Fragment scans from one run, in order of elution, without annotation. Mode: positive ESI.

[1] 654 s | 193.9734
68.9835 4
82.0143 8
86.9932 12
88.9918 4
89.0602 9
100.0248 25
101.0266 6
102.0223 9
105.0037 13
107.0022 5
110.0088 12
111.0111 4
112.0075 5
118.0354 7
128.0193 100
129.0204 27
130.0167 35
146.0298 21
147.0329 6
148.0270 9
151.0356 9
153.0343 4

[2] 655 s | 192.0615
59.0500 2
68.9836 3
82.0144 5
86.9933 8
100.0248 16
102.0225 2
105.0037 8
110.0102 11
118.0351 5
128.0194 100
129.0204 15
130.0167 11
146.0298 23
147.0328 3
148.0291 3
151.0353 11
152.0385 2
169.0460 2

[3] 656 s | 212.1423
84.9603 48
86.9571 6
86.9656 6
87.9571 4
88.0772 14
88.9532 100
102.9715 4
106.9646 17
109.1020 3
125.9874 6
129.9802 7
143.9984 18
146.0314 3
147.9897 22
163.8085 3
212.1435 98

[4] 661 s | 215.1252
88.0769 10
91.1205 5
92.1162 5
92.9508 10
136.8519 6
143.9986 7
181.1246 8
215.1251 100

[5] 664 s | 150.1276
68.9835 1
82.0152 3
86.9943 5
89.0612 11
100.0248 13
105.0038 7
110.0103 3
118.0366 4
119.0372 1
123.0416 1
123.9660 1
124.9688 1
128.0194 30
129.0223 3
134.0526 1
134.0617 3
134.0976 1
135.1060 4
146.0299 8
147.0325 1
148.1122 4
150.1277 100

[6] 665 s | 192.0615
59.0501 3
68.9829 5
82.0144 9
86.9942 12
100.0247 23
101.0268 3
105.0036 13
110.0103 12
111.0112 2
118.0352 6
123.0155 2
128.0193 100
129.0222 16
130.0184 10
146.0298 22
147.0309 4
148.0293 2
151.0352 11

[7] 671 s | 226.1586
90.9773 100
95.0869 4
100.1132 4
109.1025 4
116.9733 3
117.9803 16
119.9762 2
131.0746 3
158.9662 9
161.9713 9
226.1592 70

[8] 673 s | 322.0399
127.0136 7
154.0421 62
155.0468 8
156.0387 70
182.0383 6
184.0365 8
227.0529 34
229.0501 30
232.1654 6
256.0803 31
257.0822 8
258.0776 41
259.0795 6
264.0148 38
266.0138 8
274.7276 6
293.0417 57
294.0479 9
295.0437 10
320.0424 44
322.0406 100

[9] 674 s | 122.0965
79.0192 1
122.0967 100

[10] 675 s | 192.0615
59.0500 5
68.9836 6
82.0144 10
86.9943 11
100.0248 23
101.0266 3
105.0037 11
110.0104 13
118.0351 6
128.0194 100
129.0223 14
130.0185 12
146.0298 25
147.0326 2
151.0353 14

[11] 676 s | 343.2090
89.0609 8
92.1169 27
240.2360 24
327.2099 6
343.2087 100

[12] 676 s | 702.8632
90.9772 100
158.9663 43
167.9787 6
226.9512 70
362.9317 25
386.6621 6
404.9626 6
644.5887 6
664.5389 6

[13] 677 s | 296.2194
90.9781 100
92.1170 41
95.0502 28
149.0248 22
193.7805 17
279.2344 27

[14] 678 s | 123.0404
83.0619 100

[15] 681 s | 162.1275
100.0258 12
118.0361 4
146.0856 5
162.1276 100

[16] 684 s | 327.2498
58.0312 6
95.0499 7
96.0483 6
98.9847 83
107.0504 7
212.0616 7
248.7312 8
253.0709 9
268.0956 28
285.0967 13
327.2508 100

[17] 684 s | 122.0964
122.0966 100

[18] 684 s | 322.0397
117.0581 5
125.0166 8
127.0138 12
140.9935 10
154.0417 54
155.0471 10
156.0387 73
184.0350 8
227.0492 26
228.0559 10
229.0465 40
230.0543 9
256.0757 32
257.0822 9
258.0730 45
259.0810 11
264.0154 29
293.0421 53
294.0508 10
295.0440 11
320.0432 58
322.0401 100

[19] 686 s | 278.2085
72.0483 11
82.9308 11
92.1139 12
95.0503 15
138.8320 10
149.0253 83
219.0591 12
278.2091 100

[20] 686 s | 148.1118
64.9280 22
105.9541 5
123.9645 100
124.9678 3
148.1119 23

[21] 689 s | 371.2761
121.9251 3
244.1795 3
303.2667 4
311.3265 3
332.2245 16
371.2767 100

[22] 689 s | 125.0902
83.0611 26
123.0931 100
123.1013 69
125.0905 56

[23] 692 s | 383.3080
69.0455 54
166.8666 3
309.0398 4
338.3474 4
383.3086 100

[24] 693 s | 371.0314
71.0868 3
268.2365 5
268.2633 100
269.2667 19

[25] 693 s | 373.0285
71.0867 4
85.1025 3
95.0869 4
268.2372 6
268.2632 100
269.2664 40
270.2723 3
371.2784 13

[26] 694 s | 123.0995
83.0611 19
92.1151 6
123.1012 100

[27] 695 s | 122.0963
122.0966 100

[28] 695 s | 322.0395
127.0140 9
140.9931 11
154.0417 50
155.0474 9
156.0388 74
172.0655 10
182.0387 11
184.0365 10
227.0492 25
228.0568 10
229.0471 37
256.0754 32
257.0825 12
258.0732 39
259.0808 12
264.0157 37
266.0169 10
293.0418 54
294.0499 10
295.0452 12
320.0430 52
322.0402 100

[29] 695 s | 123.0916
83.0619 14
123.0931 100

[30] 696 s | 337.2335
69.0711 6
90.9779 28
92.1161 9
171.1394 10
199.9747 8
320.1694 12
335.2228 12
337.2351 100

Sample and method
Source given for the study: Law enforcement seizures, Powder
Study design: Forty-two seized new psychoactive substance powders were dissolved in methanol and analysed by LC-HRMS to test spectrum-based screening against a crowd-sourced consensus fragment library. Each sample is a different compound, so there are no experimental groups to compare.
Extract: methanol
Material: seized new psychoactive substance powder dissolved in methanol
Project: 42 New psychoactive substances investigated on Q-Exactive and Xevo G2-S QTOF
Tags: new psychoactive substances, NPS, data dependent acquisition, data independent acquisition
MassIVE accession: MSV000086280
